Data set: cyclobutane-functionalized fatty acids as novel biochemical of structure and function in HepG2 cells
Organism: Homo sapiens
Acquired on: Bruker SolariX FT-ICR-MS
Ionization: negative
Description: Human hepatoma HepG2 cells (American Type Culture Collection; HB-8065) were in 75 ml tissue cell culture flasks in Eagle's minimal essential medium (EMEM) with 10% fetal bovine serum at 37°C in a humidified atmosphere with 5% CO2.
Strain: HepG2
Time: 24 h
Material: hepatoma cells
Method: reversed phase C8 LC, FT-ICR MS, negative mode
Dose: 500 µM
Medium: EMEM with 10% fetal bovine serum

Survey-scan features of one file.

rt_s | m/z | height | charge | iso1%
659 | 449.144 | 3.9e5 | 1 | 31
673 | 671.067 | 1.4e5 | - | -
692 | 449.144 | 3.7e5 | 1 | 33
701 | 459.196 | 2.0e5 | - | -
760 | 448.168 | 2.0e5 | - | -
761 | 431.179 | 4.8e5 | 1 | 19
762 | 499.164 | 4.3e5 | 1 | 31
762 | 421.150 | 1.8e5 | - | -
827 | 802.539 | 1.4e5 | - | -
856 | 792.519 | 1.5e5 | - | -
969 | 450.257 | 1.8e5 | - | -
976 | 750.510 | 1.5e5 | - | -
977 | 802.540 | 4.3e5 | 1 | 54
977 | 777.528 | 2.6e5 | - | -
977 | 832.585 | 1.9e5 | - | -
977 | 671.068 | 1.4e5 | - | -
977 | 793.523 | 1.8e5 | - | -
978 | 829.557 | 2.8e5 | - | -
978 | 341.266 | 2.2e5 | - | -
978 | 749.563 | 1.7e5 | - | -
979 | 299.199 | 8.5e5 | - | -
979 | 776.525 | 4.2e5 | - | -
979 | 500.271 | 2.0e5 | - | -
980 | 219.174 | 3.9e5 | 1 | 18
981 | 854.568 | 1.8e5 | - | -
982 | 599.399 | 2.9e5 | 1 | 46
982 | 792.519 | 2.7e5 | - | -
982 | 325.181 | 1.7e5 | - | -
983 | 299.199 | 1.1e6 | 1 | 26
983 | 807.574 | 2.2e5 | - | -
988 | 621.380 | 1.5e5 | - | -
991 | 299.199 | 8.7e5 | - | -
992 | 639.429 | 9.8e5 | 1 | 48
992 | 339.230 | 5.4e5 | - | -
995 | 827.082 | 1.5e5 | - | -
996 | 385.234 | 1.7e5 | - | -
998 | 339.230 | 5.8e5 | 1 | 26
998 | 679.458 | 2.9e5 | 1 | 63
1012 | 749.564 | 1.4e5 | - | -
1043 | 325.272 | 2.1e5 | - | -
1058 | 452.272 | 1.6e6 | 1 | 27
1064 | 359.232 | 1.5e5 | - | -
1071 | 325.272 | 3.7e5 | 1 | 27
1077 | 491.288 | 3.5e5 | 1 | 41
1080 | 478.287 | 1.7e6 | 1 | 27
1081 | 301.215 | 2.2e5 | - | -
1089 | 599.309 | 2.0e5 | 1 | 47
1097 | 444.293 | 2.6e5 | - | -
1100 | 443.290 | 7.4e5 | - | -
1122 | 395.291 | 2.3e5 | - | -
1127 | 504.196 | 1.6e5 | - | -
1128 | 425.264 | 1.7e5 | - | -
1130 | 671.068 | 1.7e5 | - | -
1135 | 802.539 | 3.2e5 | - | -
1148 | 829.557 | 2.9e5 | - | -
1158 | 540.322 | 1.7e6 | 1 | 32
1159 | 828.554 | 5.7e5 | - | -
1164 | 480.303 | 2.2e6 | 1 | 26
1166 | 480.296 | 1.7e5 | - | -
1167 | 803.543 | 1.6e5 | - | -
1177 | 506.317 | 1.8e5 | - | -
1178 | 301.251 | 1.5e5 | - | -
1181 | 557.484 | 1.4e5 | - | -
1182 | 566.336 | 7.1e5 | 1 | 32
1182 | 255.231 | 3.6e5 | - | -
1183 | 816.554 | 1.5e5 | - | -
1185 | 255.231 | 6.0e5 | 1 | 22
1186 | 511.465 | 1.5e5 | - | -
1199 | 281.247 | 5.1e5 | - | -
1202 | 793.523 | 1.9e5 | - | -
1203 | 281.247 | 7.0e5 | 1 | 24
1204 | 563.494 | 1.5e5 | - | -
1205 | 792.519 | 3.1e5 | - | -
1209 | 465.298 | 1.5e5 | - | -
1227 | 403.302 | 2.1e5 | - | -
1239 | 790.540 | 3.5e5 | - | -
1239 | 764.526 | 1.4e5 | - | -
1241 | 808.577 | 2.1e5 | - | -
1242 | 791.544 | 1.9e5 | - | -
1243 | 855.571 | 1.6e5 | - | -
1253 | 816.554 | 1.7e5 | - | -
1255 | 501.306 | 4.7e5 | - | -
1257 | 502.310 | 2.0e5 | - | -
1264 | 854.568 | 3.1e5 | - | -
1269 | 283.262 | 4.0e5 | - | -
1274 | 567.526 | 1.9e5 | - | -
1276 | 284.266 | 1.7e5 | - | -
1279 | 283.262 | 7.2e5 | - | -
1284 | 833.588 | 1.8e5 | - | -
1287 | 832.586 | 3.4e5 | - | -
1288 | 806.571 | 1.5e6 | 1 | 45
1292 | 806.552 | 1.6e5 | - | -
1296 | 297.277 | 3.0e5 | - | -
1297 | 846.563 | 2.4e5 | - | -
1298 | 297.277 | 7.6e5 | - | -
1300 | 820.549 | 3.9e5 | 1 | 48
1302 | 806.552 | 1.4e5 | - | -
1303 | 297.278 | 2.0e6 | - | -
1306 | 298.281 | 7.8e5 | - | -
1306 | 568.352 | 1.7e5 | - | -
1311 | 297.277 | 8.8e6 | 1 | 18
1312 | 198.528 | 3.2e5 | - | -
1312 | 148.641 | 1.5e5 | - | -
1315 | 595.543 | 5.9e5 | 1 | 41
1316 | 1056.821 | 3.4e5 | 1 | 85
1317 | 297.278 | 1.5e7 | 1 | 21
1317 | 198.528 | 5.3e5 | 3 | 43
1317 | 1058.836 | 4.0e5 | 1 | 53
1317 | 297.789 | 1.5e5 | 2 | 48
1318 | 595.556 | 9.4e6 | 1 | 46
1318 | 596.570 | 3.1e5 | - | -
1318 | 617.537 | 2.4e5 | - | -
1318 | 148.642 | 2.0e5 | - | -
1319 | 297.278 | 1.4e7 | 1 | 1
1327 | 820.549 | 3.0e5 | - | -
1330 | 821.553 | 1.8e5 | - | -
1330 | 824.523 | 1.5e5 | - | -
1334 | 877.520 | 4.3e5 | 1 | 41
1334 | 832.588 | 2.5e5 | - | -
1334 | 927.532 | 2.5e5 | - | -
1334 | 864.528 | 2.0e5 | 1 | 44
1336 | 568.352 | 1.9e5 | 1 | 41
1337 | 807.575 | 5.0e5 | - | -
1337 | 928.536 | 2.0e5 | - | -
1338 | 828.554 | 2.4e5 | - | -
1338 | 854.568 | 1.5e5 | 1 | 73
1344 | 775.578 | 2.3e5 | - | -
1345 | 830.569 | 1.6e6 | 1 | 53
1348 | 832.572 | 2.5e5 | - | -
1348 | 719.518 | 2.0e5 | - | -
1349 | 804.535 | 2.2e5 | - | -
1349 | 804.575 | 2.1e5 | - | -
1350 | 830.590 | 1.4e5 | - | -
1351 | 806.555 | 3.1e5 | - | -
1351 | 808.577 | 1.6e5 | - | -
1353 | 778.541 | 3.1e5 | - | -
1353 | 832.588 | 1.9e5 | - | -
1353 | 833.589 | 1.7e5 | - | -
1354 | 805.558 | 1.5e6 | - | -
1355 | 820.513 | 1.5e5 | - | -
1356 | 745.532 | 1.4e5 | - | -
1359 | 882.538 | 1.5e5 | - | -
1364 | 829.557 | 1.6e5 | - | -
1365 | 864.528 | 2.0e5 | - | -
1369 | 832.527 | 1.8e5 | 1 | 64
1371 | 828.554 | 2.0e5 | - | -
1375 | 879.535 | 3.1e5 | 1 | 40
1384 | 906.553 | 2.1e5 | - | -
1388 | 905.549 | 3.6e5 | - | -
1388 | 830.531 | 2.0e5 | - | -
1391 | 808.529 | 1.5e5 | - | -
1392 | 832.527 | 2.1e5 | 1 | 65
1393 | 819.496 | 1.7e5 | - | -
1395 | 759.519 | 1.5e5 | - | -
1400 | 722.481 | 1.8e5 | - | -
1401 | 804.555 | 2.9e6 | - | -
1401 | 748.495 | 4.5e5 | - | -
1401 | 907.565 | 1.6e5 | - | -
1402 | 774.510 | 3.6e5 | - | -
1402 | 802.503 | 2.1e5 | - | -
1402 | 832.573 | 1.9e5 | - | -
1403 | 884.535 | 1.4e5 | - | -
1408 | 805.523 | 1.7e5 | - | -
1410 | 807.575 | 4.3e5 | - | -
1410 | 907.507 | 1.9e5 | - | -
1410 | 756.500 | 1.5e5 | - | -
1411 | 804.521 | 3.6e5 | - | -
1411 | 749.499 | 2.3e5 | - | -
1412 | 808.528 | 2.1e5 | 1 | 44
1413 | 805.558 | 1.5e6 | 1 | 25
1413 | 830.530 | 2.0e5 | - | -
1414 | 804.535 | 2.3e5 | - | -
1415 | 882.538 | 3.4e5 | - | -
1418 | 655.502 | 1.4e5 | - | -
1420 | 857.495 | 1.4e6 | 1 | 52
1420 | 759.519 | 1.9e5 | - | -
1421 | 776.526 | 2.2e5 | 1 | 58
1424 | 758.516 | 3.7e5 | - | -
1427 | 905.549 | 2.9e5 | 1 | 51
1427 | 808.577 | 1.8e5 | - | -
1427 | 883.509 | 2.4e6 | 1 | 52
1427 | 268.202 | 1.8e5 | - | -
1427 | 294.524 | 1.5e5 | 3 | 58
1428 | 806.573 | 7.6e5 | - | -
1430 | 807.481 | 2.1e5 | - | -
1430 | 775.513 | 2.0e5 | - | -
1431 | 802.540 | 2.0e5 | 1 | 66
1432 | 833.496 | 4.9e5 | 1 | 52
1432 | 806.477 | 2.5e5 | - | -
1434 | 732.501 | 2.2e5 | 1 | 58
1436 | 907.564 | 3.0e5 | 1 | 60
1436 | 872.577 | 1.9e5 | - | -
1436 | 832.491 | 1.8e5 | - | -
1439 | 778.541 | 6.1e5 | - | -
1440 | 760.474 | 3.1e5 | 1 | 54
1440 | 851.540 | 1.6e5 | - | -
1441 | 810.544 | 1.6e5 | 1 | 53
1443 | 833.552 | 2.6e5 | - | -
1445 | 832.548 | 5.4e5 | - | -
1446 | 779.544 | 3.1e5 | - | -
1447 | 745.485 | 2.2e5 | - | -
1447 | 871.509 | 1.7e5 | 1 | 72
1450 | 760.531 | 5.9e5 | 1 | 52
1450 | 846.563 | 4.7e5 | 1 | 71
1451 | 832.573 | 1.4e5 | - | -
1452 | 909.523 | 3.6e5 | 1 | 52
1452 | 710.461 | 1.9e5 | - | -
1452 | 782.478 | 1.8e5 | 1 | 54
1454 | 717.491 | 2.4e5 | - | -
1454 | 655.502 | 1.9e5 | - | -
1454 | 850.537 | 2.6e5 | - | -
1455 | 718.495 | 2.0e5 | - | -
1456 | 786.546 | 1.2e6 | - | -
1456 | 773.515 | 3.2e5 | - | -
1456 | 808.492 | 1.6e5 | - | -
1457 | 743.506 | 2.0e5 | - | -
1458 | 788.552 | 1.8e5 | - | -
1459 | 733.532 | 2.1e5 | - | -
1460 | 733.468 | 2.2e5 | 1 | 34
1460 | 794.491 | 2.2e5 | - | -
1461 | 859.510 | 1.5e6 | 1 | 51
1461 | 787.549 | 4.9e5 | - | -
1461 | 830.532 | 2.6e5 | - | -
1462 | 922.583 | 4.9e5 | 1 | 42
1463 | 736.475 | 1.3e6 | 1 | 42
1463 | 683.532 | 3.5e5 | 1 | 68
1463 | 732.465 | 5.7e5 | - | -
1463 | 831.535 | 1.8e5 | - | -
1464 | 820.505 | 3.1e5 | 1 | 52
1467 | 295.196 | 5.2e5 | - | -
1467 | 758.516 | 5.2e5 | 1 | 46
1467 | 709.546 | 2.9e5 | 1 | 52
1468 | 758.479 | 3.7e5 | 1 | 42
1469 | 718.495 | 1.5e5 | - | -
1470 | 885.524 | 1.1e7 | 1 | 53
1470 | 295.196 | 6.5e5 | 3 | 49
1470 | 1771.980 | 1.8e5 | 1 | 98
1470 | 442.786 | 1.6e5 | 2 | 52
1471 | 835.511 | 1.2e6 | 1 | 58
1472 | 686.462 | 3.9e5 | 1 | 56
1475 | 784.530 | 7.8e5 | 1 | 43
1475 | 806.555 | 2.6e5 | - | -
1475 | 743.505 | 1.7e5 | - | -
1475 | 287.195 | 1.5e5 | 3 | 54
1476 | 861.526 | 2.7e6 | 1 | 50
1476 | 681.516 | 2.4e5 | - | -
1476 | 906.588 | 1.7e5 | 1 | 69
1478 | 804.536 | 1.7e5 | - | -
1478 | 707.531 | 1.5e5 | - | -
1479 | 760.531 | 1.1e6 | 1 | 43
1481 | 712.476 | 5.0e5 | 1 | 56
1481 | 875.597 | 2.2e5 | - | -
1482 | 800.524 | 2.8e5 | 1 | 47
1482 | 784.494 | 2.5e5 | 1 | 74
1483 | 786.546 | 1.7e6 | 1 | 51
1483 | 683.532 | 4.1e5 | 1 | 54
1483 | 873.525 | 3.9e5 | 1 | 65
1483 | 850.585 | 1.7e5 | - | -
1484 | 744.546 | 3.1e5 | 1 | 51
1486 | 911.538 | 2.8e5 | 1 | 70
1487 | 709.547 | 2.7e5 | 1 | 49
1488 | 747.479 | 1.6e5 | - | -
1488 | 563.331 | 1.5e5 | - | -
1489 | 827.082 | 1.6e5 | - | -
1490 | 747.500 | 2.6e6 | 1 | 39
1490 | 832.574 | 1.5e5 | - | -
1491 | 834.506 | 1.6e6 | - | -
1491 | 1012.590 | 2.3e5 | - | -
1491 | 750.490 | 1.6e5 | - | -
1492 | 762.489 | 2.5e6 | 1 | 53
1492 | 254.179 | 1.5e5 | 3 | 48
1493 | 773.514 | 2.9e5 | - | -
1495 | 762.507 | 1.4e5 | - | -
1496 | 788.503 | 2.6e6 | 1 | 52
1498 | 848.579 | 8.8e5 | - | -
1498 | 788.484 | 2.3e5 | 1 | 56
1498 | 685.490 | 1.7e5 | - | -
1498 | 262.851 | 1.6e5 | 3 | 54
1499 | 913.554 | 3.5e5 | 1 | 68
1501 | 849.582 | 5.2e5 | - | -
1504 | 645.437 | 1.9e5 | - | -
1504 | 887.489 | 1.5e5 | - | -
1506 | 887.540 | 1.0e7 | 1 | 52
1506 | 295.868 | 6.1e5 | 3 | 48
1506 | 443.794 | 1.5e5 | 2 | 57
1506 | 955.522 | 1.5e5 | - | -
1506 | 1776.010 | 1.5e5 | 1 | 85
1506 | 1626.998 | 1.5e5 | - | -
1508 | 582.500 | 1.3e6 | 1 | 42
1508 | 713.480 | 2.9e5 | - | -
1508 | 599.489 | 1.8e5 | - | -
1508 | 874.593 | 3.3e5 | - | -
1509 | 811.511 | 3.0e5 | - | -
1510 | 246.178 | 3.7e5 | - | -
1510 | 950.612 | 2.9e5 | - | -
1511 | 739.472 | 2.4e5 | - | -
1511 | 876.544 | 2.1e5 | - | -
1513 | 254.851 | 3.2e5 | - | -
1514 | 810.508 | 7.1e5 | - | -
1514 | 875.541 | 3.3e5 | - | -
1514 | 901.555 | 3.0e5 | 1 | 63
1515 | 1477.949 | 1.8e5 | - | -
1516 | 738.491 | 9.9e6 | 1 | 44
1516 | 1478.954 | 3.3e5 | - | -
1516 | 369.262 | 1.6e5 | - | -
1517 | 246.178 | 6.0e5 | 3 | 44
1517 | 863.541 | 1.7e6 | 1 | 54
1517 | 738.525 | 1.8e5 | - | -
1517 | 806.474 | 1.6e5 | - | -
1519 | 254.851 | 7.3e5 | - | -
1519 | 1529.981 | 5.1e5 | 1 | 96
1519 | 1503.961 | 4.0e5 | 1 | 112
1520 | 764.505 | 1.3e7 | 1 | 51
1520 | 382.270 | 2.0e5 | 2 | 46
1521 | 1526.973 | 1.6e5 | - | -
1522 | 760.495 | 1.8e6 | - | -
1522 | 832.490 | 1.9e5 | 1 | 55
1522 | 764.458 | 1.7e5 | - | -
1523 | 254.851 | 7.1e5 | 3 | 51
1524 | 802.540 | 2.0e5 | 1 | 48
1524 | 561.479 | 1.5e5 | - | -
1525 | 761.498 | 7.5e5 | 1 | 32
1525 | 724.313 | 3.7e5 | 1 | 32
1525 | 611.478 | 3.4e5 | 1 | 42
1525 | 760.477 | 1.4e5 | - | -
1526 | 1066.634 | 7.7e5 | 1 | 57
1526 | 1479.963 | 1.7e5 | 1 | 115
1526 | 1453.954 | 1.6e5 | 1 | 104
1527 | 671.067 | 1.5e5 | - | -
1529 | 1040.620 | 6.1e5 | 1 | 43
1529 | 916.573 | 2.3e5 | - | -
1529 | 688.460 | 1.7e5 | - | -
1530 | 714.472 | 4.4e5 | - | -
1530 | 816.533 | 1.9e5 | - | -
1530 | 806.555 | 1.7e5 | - | -
1531 | 637.492 | 4.1e5 | 1 | 49
1531 | 714.462 | 2.5e5 | - | -
1532 | 688.477 | 2.6e6 | 1 | 45
1532 | 788.515 | 2.2e5 | - | -
1533 | 726.491 | 2.2e5 | - | -
1533 | 229.505 | 1.5e5 | 3 | 40
1534 | 1605.012 | 1.8e5 | - | -
1534 | 663.507 | 1.5e5 | - | -
1534 | 889.556 | 2.4e6 | 1 | 49
1534 | 786.509 | 1.3e6 | 1 | 51
1534 | 915.569 | 4.0e5 | - | -
1534 | 296.540 | 1.5e5 | 3 | 42
1535 | 714.492 | 8.8e6 | 1 | 43
1535 | 775.530 | 9.3e5 | 1 | 38
1535 | 836.522 | 6.2e5 | 1 | 51
1535 | 238.178 | 5.4e5 | 3 | 40
1535 | 1429.954 | 2.5e5 | 1 | 77
1535 | 782.476 | 1.6e5 | 1 | 61
1536 | 1277.757 | 1.9e5 | 1 | 84
1537 | 623.469 | 1.9e5 | 1 | 46
1537 | 1456.972 | 1.9e5 | 1 | 62
1538 | 717.501 | 2.0e5 | - | -
1540 | 246.850 | 4.0e5 | - | -
1540 | 597.454 | 3.2e5 | 1 | 34
1540 | 1024.626 | 2.6e5 | 1 | 65
1540 | 1482.982 | 1.8e5 | - | -
1540 | 748.496 | 1.4e5 | - | -
1541 | 853.556 | 3.0e5 | 1 | 41
1542 | 1025.218 | 1.5e5 | - | -
1543 | 740.506 | 7.5e6 | 1 | 45
1543 | 1455.969 | 2.1e5 | - | -
1543 | 814.576 | 1.8e5 | - | -
1543 | 752.505 | 6.4e5 | 1 | 60
1543 | 788.561 | 2.8e5 | - | -
1543 | 789.565 | 2.3e5 | - | -
1543 | 247.185 | 2.1e5 | - | -
1545 | 812.524 | 1.3e6 | 1 | 55
1545 | 806.490 | 2.7e5 | 1 | 64
1545 | 1131.738 | 1.5e5 | - | -
1546 | 778.518 | 2.1e5 | 1 | 50
1548 | 1127.727 | 2.6e5 | 1 | 59
1548 | 1054.635 | 2.4e5 | 1 | 64
1548 | 722.497 | 1.9e5 | - | -
1548 | 832.504 | 1.8e5 | - | -
1550 | 852.552 | 5.5e5 | - | -
1550 | 792.525 | 5.5e5 | - | -
1550 | 790.538 | 2.5e5 | - | -
1551 | 814.529 | 2.3e5 | - | -
1552 | 826.538 | 1.2e6 | 1 | 50
1552 | 748.511 | 3.0e5 | 1 | 46
1552 | 816.533 | 2.5e5 | 1 | 62
1552 | 674.470 | 2.1e5 | - | -
1552 | 774.510 | 1.9e5 | - | -
1552 | 790.519 | 3.4e6 | 1 | 54
1552 | 263.523 | 1.9e5 | 3 | 51
1552 | 1095.784 | 1.7e5 | - | -
1552 | 1533.001 | 1.6e5 | - | -
1553 | 610.530 | 2.4e5 | 1 | 61
1554 | 648.456 | 1.8e5 | - | -
1555 | 978.642 | 5.2e5 | 1 | 70
1556 | 1094.771 | 2.7e5 | - | -
1556 | 1005.660 | 1.9e5 | - | -
1556 | 1129.744 | 1.8e5 | - | -
1556 | 762.512 | 1.6e5 | - | -
1557 | 838.538 | 3.6e5 | - | -
